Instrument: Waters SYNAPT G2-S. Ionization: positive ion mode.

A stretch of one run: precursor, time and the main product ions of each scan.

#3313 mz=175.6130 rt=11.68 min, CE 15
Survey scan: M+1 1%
```
74.091 488
78.979 558
112.851 1000
114.860 814
132.074 814
```

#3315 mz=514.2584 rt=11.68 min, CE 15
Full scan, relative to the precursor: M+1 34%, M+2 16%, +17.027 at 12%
```
96.049 115
112.068 143
144.890 101
192.108 105
194.089 154
249.139 108
249.146 147
259.732 133
261.140 107
263.193 124
289.170 113
292.127 104
364.943 108
381.155 125
396.119 98
407.937 105
425.293 128
428.150 130
454.192 131
454.202 236
455.188 879
455.206 307
456.185 136
457.199 118
458.188 112
493.060 125
507.306 98
514.255 1000
```

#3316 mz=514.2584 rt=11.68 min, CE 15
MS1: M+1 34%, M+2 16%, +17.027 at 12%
```
153.100 138
160.108 90
176.130 129
231.975 105
249.143 88
254.124 94
256.121 87
292.080 92
309.111 147
373.869 155
378.346 90
405.096 125
427.197 188
428.197 158
454.197 185
454.208 242
455.184 1000
455.206 198
456.175 145
456.194 285
456.205 246
457.069 131
457.179 103
464.075 98
483.162 122
501.447 120
514.254 506
514.266 255
```

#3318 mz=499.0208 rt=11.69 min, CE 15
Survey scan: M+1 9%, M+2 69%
```
68.990 299
74.994 295
99.062 540
108.034 286
135.071 251
146.998 260
165.077 339
165.097 515
187.798 339
189.948 255
213.258 379
219.063 352
238.163 317
274.854 330
302.833 255
306.149 299
323.772 277
338.302 467
376.922 260
416.251 308
440.187 938
441.171 396
441.195 310
444.166 499
444.175 1000
451.536 924
458.006 247
472.155 251
```

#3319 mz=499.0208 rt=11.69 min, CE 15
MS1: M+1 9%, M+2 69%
```
99.060 205
100.068 273
112.068 238
121.134 313
139.089 692
150.045 217
157.040 197
167.195 217
188.065 202
229.071 364
238.122 222
262.166 404
263.882 323
299.076 253
306.144 243
320.037 202
385.378 243
388.147 844
397.147 344
407.661 202
440.182 521
440.191 1000
441.170 445
441.185 718
442.162 207
443.184 419
444.166 821
444.180 216
```

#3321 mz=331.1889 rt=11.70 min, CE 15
```
62.092 153
68.900 131
72.950 167
78.979 313
84.074 131
84.913 185
86.092 349
97.070 127
112.070 222
125.099 1000
126.119 280
163.130 116
189.131 138
190.993 120
207.018 185
209.155 142
242.142 218
250.784 116
272.123 247
273.164 153
283.825 120
291.106 187
291.115 544
293.152 320
296.087 135
306.147 171
315.934 309
324.160 218
```

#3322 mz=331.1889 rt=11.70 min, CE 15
```
78.980 306
79.049 366
113.052 508
120.045 276
124.067 253
125.098 1000
130.068 224
148.103 209
152.096 209
167.791 209
172.137 276
186.080 963
189.047 620
190.048 227
203.106 306
208.995 276
212.112 515
215.139 448
231.099 231
252.108 209
272.126 418
273.114 776
273.132 500
290.120 261
294.701 344
313.166 396
320.159 451
320.166 497
```

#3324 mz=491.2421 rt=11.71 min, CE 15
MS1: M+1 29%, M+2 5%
```
107.077 34
121.094 39
162.118 40
163.101 65
168.053 22
190.107 21
191.092 66
202.107 21
219.086 23
266.155 51
276.142 52
294.147 221
295.146 21
295.154 30
321.940 25
386.166 26
386.175 26
405.251 21
414.162 90
431.157 25
432.148 23
432.172 1000
433.175 298
434.171 71
434.185 30
435.176 21
491.241 257
```

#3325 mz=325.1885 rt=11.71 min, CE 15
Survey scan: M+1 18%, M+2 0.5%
```
67.050 63
82.062 54
83.046 42
85.041 40
95.043 47
107.079 49
111.073 56
121.055 62
126.047 58
135.073 68
141.105 50
160.099 42
163.062 54
178.109 93
181.059 99
182.066 68
192.128 51
210.095 100
210.133 123
226.132 50
238.129 150
239.135 80
240.135 72
266.119 1000
267.123 206
268.135 208
270.114 60
325.190 354
```

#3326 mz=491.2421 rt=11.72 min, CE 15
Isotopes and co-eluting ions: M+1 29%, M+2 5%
```
80.979 26
145.091 38
152.097 20
159.837 26
163.100 25
190.112 21
191.090 21
191.095 24
210.105 25
248.144 21
266.155 46
276.138 75
294.150 165
295.154 25
312.157 28
387.176 27
414.166 64
415.158 21
432.173 1000
433.176 226
434.164 52
434.179 43
435.181 22
491.241 356
```

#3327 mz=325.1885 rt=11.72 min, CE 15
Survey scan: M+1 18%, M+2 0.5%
```
91.050 76
111.072 49
111.076 126
112.069 80
136.076 56
137.087 80
146.086 90
147.002 88
149.088 178
153.032 64
153.084 54
160.099 53
168.937 44
169.091 74
181.060 101
192.088 106
192.119 49
192.144 45
206.098 46
210.100 59
210.131 113
220.115 90
233.098 46
238.126 91
266.119 1000
267.123 43
269.139 64
325.191 477
```

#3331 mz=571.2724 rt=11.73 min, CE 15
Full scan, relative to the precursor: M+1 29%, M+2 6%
```
123.073 211
124.068 281
168.061 129
188.023 154
193.937 109
220.076 159
226.129 116
258.060 202
261.140 195
272.133 111
345.995 159
374.134 102
457.021 116
470.199 378
471.204 260
472.212 143
493.523 183
499.569 131
512.200 346
512.211 263
513.151 184
515.199 168
517.673 129
525.350 111
529.120 179
531.796 222
561.310 267
571.278 1000
```

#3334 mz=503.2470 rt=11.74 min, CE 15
```
111.035 151
168.089 129
176.021 109
178.076 107
198.040 92
222.129 226
224.147 101
234.130 237
236.161 107
255.050 92
278.164 96
290.249 114
336.883 132
372.120 92
388.144 121
416.117 92
426.165 145
428.398 201
443.150 143
443.187 143
444.174 1000
444.184 542
445.167 128
445.179 256
446.182 252
448.145 109
494.162 136
503.254 226
```

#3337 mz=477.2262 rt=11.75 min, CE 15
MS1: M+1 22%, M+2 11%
```
121.094 63
149.087 76
150.118 38
165.076 75
178.109 172
194.104 82
217.175 52
222.098 84
224.086 36
224.115 35
253.141 45
280.135 352
281.140 46
298.146 54
310.035 40
321.898 82
328.302 38
360.908 36
374.132 36
384.885 62
399.413 48
400.148 127
410.369 53
418.161 1000
419.159 496
420.167 138
420.174 45
477.231 181
```

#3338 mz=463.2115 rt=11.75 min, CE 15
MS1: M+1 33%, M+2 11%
```
111.074 83
128.060 86
135.000 133
136.074 54
180.088 174
198.023 73
203.109 61
224.213 50
225.118 59
245.281 109
266.122 88
292.726 67
388.144 49
403.134 61
404.144 1000
405.141 277
406.138 59
406.146 87
406.156 62
406.178 55
410.084 106
424.829 78
425.907 67
426.475 80
430.359 114
455.245 68
460.176 62
463.212 348
```

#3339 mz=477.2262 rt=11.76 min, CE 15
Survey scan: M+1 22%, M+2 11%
```
134.090 73
138.045 107
138.945 295
156.949 71
165.080 73
166.112 88
178.112 218
183.007 86
194.103 159
224.080 88
224.108 92
227.088 73
234.129 174
252.145 231
279.133 92
280.134 550
298.140 115
348.820 119
356.400 165
400.142 144
418.080 73
418.160 1000
419.159 369
419.168 251
420.161 266
421.169 170
430.848 121
477.228 351
```

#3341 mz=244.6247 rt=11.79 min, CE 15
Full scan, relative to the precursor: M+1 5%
```
58.999 89
69.056 101
69.062 106
95.079 112
118.989 115
121.057 162
125.099 145
130.066 117
132.108 385
134.019 486
139.049 184
152.986 95
158.988 101
164.035 330
164.097 106
174.081 330
183.880 173
190.987 196
196.055 190
200.808 101
207.019 156
208.244 173
212.915 330
219.092 1000
224.083 106
226.286 134
234.136 279
239.857 162
```

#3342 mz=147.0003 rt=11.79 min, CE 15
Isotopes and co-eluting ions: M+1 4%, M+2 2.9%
```
70.061 452
76.017 258
77.035 629
107.066 339
124.982 1000
134.089 597
```

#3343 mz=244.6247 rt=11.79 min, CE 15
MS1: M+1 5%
```
51.947 1000
110.053 202
111.057 237
141.082 123
151.090 132
164.849 623
178.103 290
189.218 728
203.792 228
207.021 404
207.211 167
218.141 167
224.247 333
232.295 447
```

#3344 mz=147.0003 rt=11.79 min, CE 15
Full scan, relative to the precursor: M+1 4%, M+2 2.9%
```
136.913 1000
```

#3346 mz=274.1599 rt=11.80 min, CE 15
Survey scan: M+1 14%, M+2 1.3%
```
68.965 252
77.020 385
86.055 244
91.046 304
91.958 304
105.062 281
111.111 214
120.076 252
121.056 504
124.068 274
126.081 1000
135.981 267
137.143 341
148.850 252
150.077 422
160.083 259
169.055 333
175.063 415
189.046 259
201.816 230
233.108 274
234.101 622
236.864 259
242.112 311
246.144 252
246.312 726
252.103 474
265.956 541
```

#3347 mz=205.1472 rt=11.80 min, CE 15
```
78.981 525
79.049 300
117.132 236
120.071 764
121.056 191
122.072 418
129.001 209
134.088 1000
136.030 436
137.080 127
139.146 164
143.109 236
151.905 391
164.059 500
168.963 418
178.066 201
178.071 381
```

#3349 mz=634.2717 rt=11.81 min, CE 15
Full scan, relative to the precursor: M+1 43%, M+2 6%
```
138.943 78
176.138 41
177.114 43
289.166 43
308.171 32
316.156 31
317.162 67
335.172 54
336.171 33
338.021 38
408.211 40
439.101 42
462.443 51
480.347 43
507.668 40
557.189 113
557.251 69
558.195 52
575.202 1000
576.183 44
576.200 321
577.206 133
578.198 52
579.186 32
583.104 39
585.083 53
604.743 32
634.276 224
```

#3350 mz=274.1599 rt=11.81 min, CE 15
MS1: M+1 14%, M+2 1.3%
```
77.035 187
78.979 192
91.049 324
93.061 165
121.057 1000
143.063 225
149.046 253
150.051 220
150.081 170
155.083 396
158.015 165
166.075 170
171.068 269
179.114 165
188.060 253
189.094 181
194.065 214
200.147 143
206.099 361
215.092 214
232.117 346
233.110 170
236.109 472
251.118 253
252.108 423
253.105 236
261.143 341
262.109 165
```

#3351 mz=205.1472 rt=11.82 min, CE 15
```
70.025 319
79.049 209
95.068 891
100.072 341
108.036 319
117.129 264
121.058 428
133.087 209
139.085 253
143.106 1000
150.079 184
155.105 253
164.058 328
```

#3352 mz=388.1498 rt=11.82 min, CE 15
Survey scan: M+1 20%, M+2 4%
```
67.050 62
94.061 62
112.070 86
122.088 113
137.090 73
145.992 73
147.071 75
159.084 91
165.079 197
166.074 111
166.083 140
174.114 75
176.091 82
189.048 71
193.119 84
222.133 563
223.132 96
223.137 143
223.144 64
242.066 71
249.143 89
270.058 64
271.028 73
316.105 64
330.139 100
346.103 75
360.660 149
388.149 1000
```

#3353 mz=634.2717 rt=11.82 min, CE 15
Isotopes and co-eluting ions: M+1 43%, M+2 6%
```
123.099 34
176.125 30
177.113 63
204.124 52
223.153 35
238.039 89
239.236 43
257.888 29
261.178 65
272.160 37
289.170 90
307.177 53
317.163 52
335.179 31
354.062 70
363.891 30
388.058 35
428.776 39
557.197 55
558.193 82
574.189 38
575.201 1000
576.157 41
576.204 223
576.241 66
577.200 124
611.922 41
634.273 359
```

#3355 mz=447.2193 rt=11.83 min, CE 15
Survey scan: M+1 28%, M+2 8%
```
97.094 22
112.068 30
136.102 30
164.094 40
165.079 91
194.105 23
221.115 24
222.132 351
223.137 39
249.141 62
250.127 32
268.134 60
387.166 223
388.150 1000
388.177 56
389.155 244
389.172 32
390.148 76
390.160 62
407.052 24
447.218 255
```

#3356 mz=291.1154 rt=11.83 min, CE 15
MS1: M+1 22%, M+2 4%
```
83.078 88
84.074 125
109.043 49
109.070 137
125.097 558
125.101 1000
126.101 46
147.000 60
150.033 74
159.047 67
159.068 63
168.092 162
168.923 49
171.098 70
187.029 151
189.041 99
189.045 231
190.045 160
191.039 46
192.964 91
215.076 98
216.055 58
220.888 200
222.068 102
236.872 81
258.099 79
266.117 153
291.116 405
```

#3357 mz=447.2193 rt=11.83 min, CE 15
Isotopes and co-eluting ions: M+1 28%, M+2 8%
```
97.096 38
106.063 21
137.061 36
137.087 31
165.079 116
194.102 26
222.133 327
223.138 67
249.141 38
250.124 27
267.151 33
268.135 25
387.165 180
388.150 1000
388.171 45
389.151 251
390.148 39
447.217 96
```
